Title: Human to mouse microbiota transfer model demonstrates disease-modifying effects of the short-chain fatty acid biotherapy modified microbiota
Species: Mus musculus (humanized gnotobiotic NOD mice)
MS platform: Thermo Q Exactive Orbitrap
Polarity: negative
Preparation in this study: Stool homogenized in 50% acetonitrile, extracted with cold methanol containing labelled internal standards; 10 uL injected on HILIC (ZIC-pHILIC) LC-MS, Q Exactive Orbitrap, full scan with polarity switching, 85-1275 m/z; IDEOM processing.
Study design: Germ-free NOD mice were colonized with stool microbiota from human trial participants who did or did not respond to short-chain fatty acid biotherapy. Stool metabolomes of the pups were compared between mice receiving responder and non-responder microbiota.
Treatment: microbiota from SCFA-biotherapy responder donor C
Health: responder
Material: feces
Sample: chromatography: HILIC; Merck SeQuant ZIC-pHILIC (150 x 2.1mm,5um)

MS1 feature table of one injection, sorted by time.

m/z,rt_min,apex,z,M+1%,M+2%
442.1196,14.49,3.5e5,-,-,-
401.1281,14.49,2.9e5,-,-,-
188.0284,14.49,2.7e5,-,-,-
277.1404,14.49,2.4e5,-,-,-
94.9805,14.50,2.4e6,-,-,-
249.0972,14.50,3.9e5,-,-,-
371.1206,14.50,3.3e5,-,-,-
998.3107,14.50,2.9e5,2,78,-
288.0712,14.50,2.8e5,-,-,-
367.1601,14.50,2.7e5,-,-,-
188.0742,14.50,2.7e5,-,-,-
255.0509,14.52,1.2e6,-,-,-
187.0247,14.52,5.0e5,-,-,-
261.0727,14.52,3.9e5,-,-,-
430.1561,14.52,2.8e5,-,-,-
206.0569,14.54,9.5e5,-,-,-
206.0666,14.54,3.4e5,-,-,-
331.1626,14.54,3.2e5,-,-,-
146.0302,14.54,3.2e5,-,-,-
221.0779,14.54,2.7e5,-,-,-
243.0620,14.55,6.8e5,-,-,-
123.0613,14.55,5.2e5,-,-,-
334.1258,14.55,4.3e5,-,-,-
226.0832,14.55,3.8e5,-,-,-
163.0732,14.55,3.6e5,-,-,-
404.1782,14.55,3.4e5,-,-,-
383.0997,14.55,3.3e5,-,-,-
155.0349,14.55,3.1e5,-,-,-
238.0387,14.57,1.0e6,-,-,-
176.0441,14.57,5.2e5,-,-,-
87.0083,14.57,5.1e5,-,-,-
298.1155,14.57,4.3e5,-,-,-
215.1147,14.57,3.7e5,-,-,-
215.0240,14.57,3.2e5,-,-,-
309.1087,14.57,2.7e5,-,-,-
130.0620,14.57,2.6e5,-,-,-
183.0292,14.57,2.5e5,-,-,-
528.1967,14.57,2.4e5,-,-,-
242.0517,14.58,1.7e6,-,-,-
367.1050,14.58,1.2e6,-,-,-
260.0771,14.58,8.3e5,-,-,-
281.0883,14.58,4.1e5,-,-,-
381.0820,14.58,3.9e5,-,-,-
269.0664,14.58,3.9e5,-,-,-
275.0764,14.58,3.2e5,-,-,-
315.0540,14.58,2.6e5,-,-,-
171.0295,14.58,2.4e5,-,-,-
94.9805,14.60,2.5e6,-,-,-
359.1195,14.60,1.7e6,1,11,-
225.0073,14.60,9.3e5,-,-,-
121.0294,14.60,8.3e5,-,-,-
249.0618,14.60,5.8e5,-,-,-
501.1447,14.60,3.9e5,-,-,-
162.0489,14.60,3.7e5,-,-,-
414.1613,14.60,2.9e5,-,-,-
284.0770,14.60,2.7e5,-,-,-
452.1401,14.60,2.6e5,-,-,-
314.1355,14.61,1.9e6,1,12,-
314.1007,14.61,6.0e5,-,-,-
225.0613,14.61,4.3e5,-,-,-
344.1104,14.61,3.5e5,-,-,-
164.0716,14.63,1.1e6,-,-,-
285.0285,14.63,7.4e5,-,-,-
501.0955,14.63,6.8e5,-,-,-
311.0557,14.63,5.8e5,-,-,-
210.0401,14.63,4.8e5,-,-,-
291.1560,14.63,3.2e5,-,-,-
227.0230,14.64,4.6e5,-,-,-
259.0125,14.64,3.1e5,-,-,-
216.0510,14.66,1.3e6,1,11,-
228.1183,14.66,4.0e5,-,-,-
233.0776,14.66,2.3e5,-,-,-
205.0715,14.67,1.1e6,-,-,-
223.1087,14.67,6.1e5,-,-,-
324.0934,14.67,5.0e5,-,-,-
200.0562,14.69,1.7e6,-,-,-
146.0651,14.69,1.1e6,-,-,-
146.0227,14.69,8.3e5,-,-,-
270.0613,14.69,8.2e5,-,-,-
244.0823,14.69,6.3e5,-,-,-
146.0300,14.69,4.7e5,-,-,-
286.1049,14.69,3.8e5,-,-,-
142.9962,14.69,3.2e5,-,-,-
279.0174,14.69,3.2e5,-,-,-
88.0402,14.70,1.4e6,-,-,-
204.0510,14.70,1.2e6,-,-,-
446.1774,14.70,4.5e5,-,-,-
428.1411,14.70,2.5e5,-,-,-
277.0560,14.72,2.6e5,-,-,-
187.1086,14.73,2.1e6,-,-,-
227.0559,14.73,4.4e5,-,-,-
258.0609,14.73,2.6e5,-,-,-
195.0403,14.73,2.6e5,-,-,-
222.9915,14.75,8.5e5,-,-,-
299.0407,14.75,8.4e5,-,-,-
161.0562,14.75,4.7e5,-,-,-
366.1065,14.75,4.5e5,-,-,-
132.0665,14.75,2.8e5,-,-,-
317.1347,14.75,2.3e5,-,-,-
173.0566,14.76,2.4e6,-,-,-
391.1353,14.76,5.5e5,-,-,-
325.0347,14.76,4.5e5,-,-,-
1003.1951,14.76,3.6e5,-,-,-
394.1722,14.76,3.3e5,-,-,-
677.2120,14.76,2.7e5,-,-,-
447.1739,14.76,2.4e5,-,-,-
241.0354,14.78,1.0e6,-,-,-
202.0832,14.78,7.8e5,-,-,-
501.5971,14.78,4.5e5,-,-,-
414.1264,14.78,4.4e5,-,-,-
186.0513,14.78,4.0e5,-,-,-
312.1198,14.78,3.7e5,-,-,-
92.0473,14.78,3.6e5,-,-,-
201.0073,14.78,3.3e5,-,-,-
94.9805,14.79,2.5e6,-,-,-
88.0402,14.79,2.3e6,-,-,-
278.0880,14.79,6.9e5,-,-,-
231.0511,14.79,4.7e5,-,-,-
347.1214,14.79,4.6e5,-,-,-
333.7282,14.79,3.9e5,-,-,-
181.0139,14.81,4.1e5,-,-,-
317.0867,14.81,3.8e5,-,-,-
458.1491,14.81,3.6e5,-,-,-
354.1038,14.81,3.5e5,-,-,-
315.1317,14.81,3.2e5,-,-,-
318.0823,14.81,2.8e5,-,-,-
125.0009,14.81,2.6e5,-,-,-
222.0440,14.82,1.2e6,1,13,-
273.0611,14.82,1.1e6,-,-,-
271.0572,14.82,1.0e6,-,-,-
265.0829,14.82,9.7e5,-,-,-
290.0703,14.82,7.5e5,-,-,-
415.1837,14.82,7.0e5,-,-,-
243.0178,14.82,5.5e5,-,-,-
199.0611,14.82,4.7e5,-,-,-
331.0472,14.82,3.9e5,-,-,-
272.1250,14.82,3.8e5,-,-,-
213.0169,14.82,3.1e5,-,-,-
287.0344,14.82,3.0e5,-,-,-
280.0489,14.82,2.7e5,-,-,-
137.0243,14.82,2.3e5,-,-,-
234.0617,14.84,2.4e6,1,13,-
146.0578,14.84,2.1e6,-,-,-
232.0459,14.84,1.4e6,-,-,-
146.0262,14.84,1.3e6,-,-,-
146.0694,14.84,1.0e6,-,-,-
169.0310,14.84,5.3e5,-,-,-
361.1243,14.84,5.1e5,-,-,-
416.1187,14.84,4.4e5,-,-,-
257.1252,14.84,4.0e5,-,-,-
290.1007,14.84,3.9e5,-,-,-
231.0616,14.84,3.4e5,-,-,-
300.1391,14.84,3.0e5,-,-,-
313.0979,14.84,2.7e5,-,-,-
316.0674,14.84,2.6e5,-,-,-
126.0558,14.84,2.5e5,-,-,-
308.0439,14.84,2.4e5,-,-,-
420.1330,14.84,2.4e5,-,-,-
249.0072,14.84,2.4e5,-,-,-
349.1608,14.84,2.3e5,-,-,-
215.0558,14.86,2.6e6,1,9,-
304.1031,14.86,2.4e6,1,16,-
287.0769,14.86,1.8e6,1,14,-
244.0456,14.86,7.8e5,-,-,-
245.0777,14.86,7.4e5,-,-,-
259.0820,14.86,6.6e5,-,-,-
276.0723,14.86,6.3e5,-,-,-
153.0554,14.86,4.8e5,-,-,-
319.0659,14.86,4.7e5,-,-,-
280.0922,14.86,4.6e5,-,-,-
293.0993,14.86,4.4e5,-,-,-
417.1609,14.86,2.4e5,-,-,-
152.0595,14.87,2.5e6,-,-,-
300.0486,14.87,6.2e5,-,-,-
228.0513,14.87,6.1e5,-,-,-
270.1094,14.87,4.6e5,-,-,-
329.1096,14.87,4.2e5,-,-,-
337.0619,14.87,4.0e5,-,-,-
204.0877,14.87,3.6e5,-,-,-
356.1197,14.87,2.6e5,-,-,-
94.0295,14.87,2.5e5,-,-,-
208.0201,14.89,5.4e5,-,-,-
330.0957,14.89,5.3e5,-,-,-
186.0263,14.89,4.3e5,-,-,-
435.1132,14.89,3.5e5,-,-,-
304.0762,14.89,2.6e5,-,-,-
311.0985,14.89,2.4e5,-,-,-
150.0228,14.90,1.9e6,-,-,-
146.0364,14.90,1.8e6,-,-,-
184.0015,14.90,1.6e6,-,-,-
348.0911,14.90,1.4e6,-,-,-
297.0826,14.90,1.4e6,-,-,-
202.0032,14.90,1.2e6,-,-,-
147.0431,14.90,8.1e5,-,-,-
335.1458,14.90,5.5e5,-,-,-
297.1455,14.90,4.6e5,-,-,-
241.0022,14.90,4.6e5,-,-,-
331.0533,14.90,3.7e5,-,-,-
310.0569,14.90,3.4e5,-,-,-
453.1020,14.90,3.2e5,-,-,-
224.0675,14.92,1.6e6,-,-,-
184.0614,14.92,5.4e5,-,-,-
236.0232,14.92,4.6e5,-,-,-
286.0596,14.92,4.6e5,-,-,-
364.0643,14.92,3.9e5,-,-,-
209.0453,14.92,3.1e5,-,-,-
430.1937,14.92,2.8e5,-,-,-
389.1670,14.92,2.7e5,-,-,-
293.0327,14.92,2.4e5,-,-,-
246.0614,14.93,1.1e6,-,-,-
301.0530,14.93,9.0e5,-,-,-
290.0873,14.93,7.8e5,-,-,-
248.0231,14.93,3.7e5,-,-,-
240.0766,14.93,3.4e5,-,-,-
356.0983,14.93,2.6e5,-,-,-
355.1505,14.95,5.4e5,-,-,-
291.0713,14.95,3.2e5,-,-,-
131.0348,14.96,2.4e6,-,-,-
303.0717,14.96,1.5e6,-,-,-
328.0966,14.96,4.5e5,-,-,-
291.1198,14.96,2.3e5,-,-,-
188.1037,14.98,4.4e5,-,-,-
253.0566,14.98,4.3e5,-,-,-
280.1048,14.98,3.3e5,-,-,-
430.2297,14.98,3.1e5,-,-,-
290.0454,14.98,2.9e5,-,-,-
235.0457,14.98,2.8e5,-,-,-
349.0938,14.98,2.5e5,-,-,-
212.0563,14.98,2.3e5,-,-,-
271.1411,14.99,1.7e6,-,-,-
223.0281,14.99,5.1e5,-,-,-
488.1611,14.99,4.5e5,-,-,-
173.0929,14.99,4.0e5,-,-,-
95.0137,14.99,3.4e5,-,-,-
384.0956,14.99,2.9e5,-,-,-
296.1615,14.99,2.7e5,-,-,-
199.0247,15.01,7.6e5,-,-,-
266.0888,15.01,7.0e5,-,-,-
229.0350,15.01,6.8e5,-,-,-
168.0522,15.01,3.0e5,-,-,-
196.0613,15.02,8.1e5,-,-,-
178.0432,15.02,7.6e5,-,-,-
146.0268,15.02,6.4e5,-,-,-
218.0392,15.02,4.8e5,-,-,-
317.1475,15.02,4.0e5,-,-,-
347.1569,15.02,3.6e5,-,-,-
94.0296,15.02,3.4e5,-,-,-
464.2146,15.02,2.5e5,-,-,-
321.0786,15.02,2.4e5,-,-,-
308.0986,15.04,1.2e6,-,-,-
152.0725,15.04,1.1e6,-,-,-
207.0509,15.04,6.9e5,-,-,-
174.0248,15.04,2.8e5,-,-,-
102.0276,15.04,2.4e5,-,-,-
124.0400,15.05,2.0e6,-,-,-
302.0549,15.05,6.4e5,-,-,-
127.0512,15.05,4.9e5,-,-,-
125.0242,15.05,4.7e5,-,-,-
283.1048,15.05,3.6e5,-,-,-
240.0256,15.05,3.0e5,-,-,-
167.0436,15.07,6.2e5,-,-,-
144.0777,15.07,5.0e5,-,-,-
219.0508,15.07,4.9e5,-,-,-
143.0349,15.08,2.3e6,-,-,-
341.1087,15.08,2.2e6,1,16,-
141.0167,15.08,1.4e6,-,-,-
325.1252,15.08,1.3e6,1,11,-
85.0292,15.08,3.6e5,-,-,-
245.0283,15.08,3.2e5,-,-,-
442.1199,15.08,2.9e5,-,-,-
141.0044,15.08,2.7e5,-,-,-
149.0453,15.10,1.0e6,-,-,-
87.0084,15.10,6.0e5,-,-,-
357.1416,15.10,5.5e5,-,-,-
162.0408,15.10,2.6e5,-,-,-
261.0606,15.10,2.5e5,-,-,-
180.0594,15.12,1.1e6,-,-,-
201.0383,15.12,8.4e5,-,-,-
381.1014,15.12,5.8e5,-,-,-
284.0444,15.12,4.7e5,-,-,-
158.0457,15.12,3.5e5,-,-,-
423.1192,15.12,2.9e5,-,-,-
160.0614,15.13,1.5e6,-,-,-
247.0934,15.13,8.3e5,-,-,-
163.0247,15.13,6.8e5,-,-,-
213.0403,15.13,4.6e5,-,-,-
371.1569,15.13,3.6e5,-,-,-
344.9976,15.13,3.5e5,-,-,-
240.0765,15.13,2.7e5,-,-,-
260.1249,15.15,1.8e6,1,15,-
191.0559,15.15,8.8e5,-,-,-
241.0939,15.15,7.6e5,-,-,-
332.1461,15.15,6.6e5,-,-,-
373.1594,15.15,5.7e5,-,-,-
239.0669,15.15,4.8e5,-,-,-
236.0774,15.15,4.5e5,-,-,-
313.1516,15.15,3.2e5,-,-,-
314.0871,15.15,2.8e5,-,-,-
181.0603,15.15,2.8e5,-,-,-
176.0563,15.15,2.6e5,-,-,-
153.0166,15.16,6.3e5,-,-,-
269.0882,15.16,3.6e5,-,-,-
356.0830,15.16,3.5e5,-,-,-
397.0745,15.16,3.3e5,-,-,-
378.1035,15.16,2.7e5,-,-,-
338.0876,15.16,2.7e5,-,-,-
240.0184,15.16,2.5e5,-,-,-
158.9699,15.16,2.4e5,-,-,-
310.0685,15.18,4.5e5,-,-,-
371.1198,15.18,2.9e5,-,-,-
156.9907,15.18,2.6e5,-,-,-
340.1111,15.21,6.4e5,-,-,-
312.0936,15.21,6.0e5,-,-,-
218.0300,15.21,4.7e5,-,-,-
114.0195,15.21,3.7e5,-,-,-
401.1552,15.21,3.1e5,-,-,-
190.0718,15.21,2.8e5,-,-,-
132.0388,15.21,2.6e5,-,-,-
171.0062,15.22,1.9e6,-,-,-
352.9965,15.22,9.2e5,1,12,48
245.0664,15.22,6.8e5,-,-,-
185.0454,15.22,4.6e5,-,-,-
87.0084,15.22,4.6e5,-,-,-
474.1461,15.22,3.1e5,-,-,-
253.1192,15.24,2.2e6,1,16,-
299.1360,15.24,1.9e6,-,-,-
154.0120,15.24,1.6e6,-,-,-
374.1681,15.24,8.9e5,-,-,-
115.0035,15.25,9.8e5,-,-,-
329.1109,15.25,5.4e5,1,17,-
190.0507,15.25,4.1e5,-,-,-
286.0784,15.25,3.7e5,-,-,-
229.0463,15.27,6.5e5,-,-,-
193.0174,15.27,4.7e5,-,-,-
115.0399,15.27,4.0e5,-,-,-
243.0984,15.27,3.0e5,-,-,-
275.0767,15.27,2.6e5,-,-,-
334.0757,15.27,2.6e5,-,-,-
159.0297,15.28,1.4e6,-,-,-
169.9859,15.28,8.8e5,-,-,-
157.0140,15.28,4.8e5,-,-,-
387.1154,15.28,4.2e5,-,-,-
189.0404,15.28,4.1e5,-,-,-
356.9924,15.28,3.6e5,-,-,-
178.0719,15.28,2.7e5,-,-,-
382.1356,15.28,2.7e5,-,-,-
275.0343,15.28,2.4e5,-,-,-
171.0297,15.30,1.7e6,1,10,-
142.0508,15.30,1.3e6,1,7,-
187.9875,15.30,2.7e5,-,-,-
175.9947,15.30,2.5e5,-,-,-
274.1402,15.30,2.4e5,-,-,-
198.0406,15.31,3.5e5,-,-,-
458.1407,15.31,3.4e5,-,-,-
187.0247,15.31,2.5e5,-,-,-
246.0439,15.33,2.0e6,1,23,-
289.1404,15.33,5.0e5,-,-,-
301.0784,15.33,4.6e5,-,-,-
230.0303,15.36,1.3e6,1,11,-
336.0934,15.36,9.5e5,-,-,-
96.9696,15.36,6.0e5,-,-,-
282.0646,15.36,5.1e5,-,-,-
401.1199,15.36,2.5e5,-,-,-
203.0672,15.37,1.5e6,1,10,-
443.1439,15.37,3.3e5,-,-,-
323.0279,15.37,3.1e5,-,-,-
408.0959,15.37,3.0e5,-,-,-
194.0317,15.37,2.7e5,-,-,-
219.0162,15.37,2.7e5,-,-,-
125.0063,15.37,2.4e5,-,-,-
217.0827,15.39,2.2e6,1,11,-
405.0706,15.39,1.4e6,1,14,-
224.0233,15.39,1.4e6,1,9,-
137.0535,15.39,7.7e5,-,-,-
973.1883,15.39,4.2e5,-,-,-
286.0926,15.39,3.3e5,-,-,-
126.0195,15.39,2.9e5,-,-,-
430.1539,15.39,2.6e5,-,-,-
348.0012,15.39,2.3e5,-,-,-
182.0457,15.40,7.1e5,-,-,-
202.0354,15.40,5.5e5,-,-,-
200.0676,15.40,5.4e5,-,-,-
285.1204,15.40,4.0e5,-,-,-
243.0509,15.42,1.3e6,-,-,-
90.9712,15.42,1.2e6,-,-,-
347.0031,15.42,4.8e5,-,-,-
259.0456,15.42,4.5e5,-,-,-
126.0110,15.42,3.7e5,-,-,-
323.7248,15.42,3.5e5,-,-,-
185.0566,15.42,3.4e5,-,-,-
343.9945,15.45,2.0e6,-,-,-
486.0904,15.45,7.5e5,1,19,-
217.0290,15.45,4.9e5,-,-,-
293.0995,15.45,4.5e5,-,-,-
413.1305,15.45,3.5e5,-,-,-
319.0971,15.45,3.3e5,-,-,-
317.1107,15.45,2.6e5,-,-,-
149.9865,15.45,2.5e5,-,-,-
197.9754,15.45,2.5e5,-,-,-
146.0821,15.47,7.1e5,-,-,-
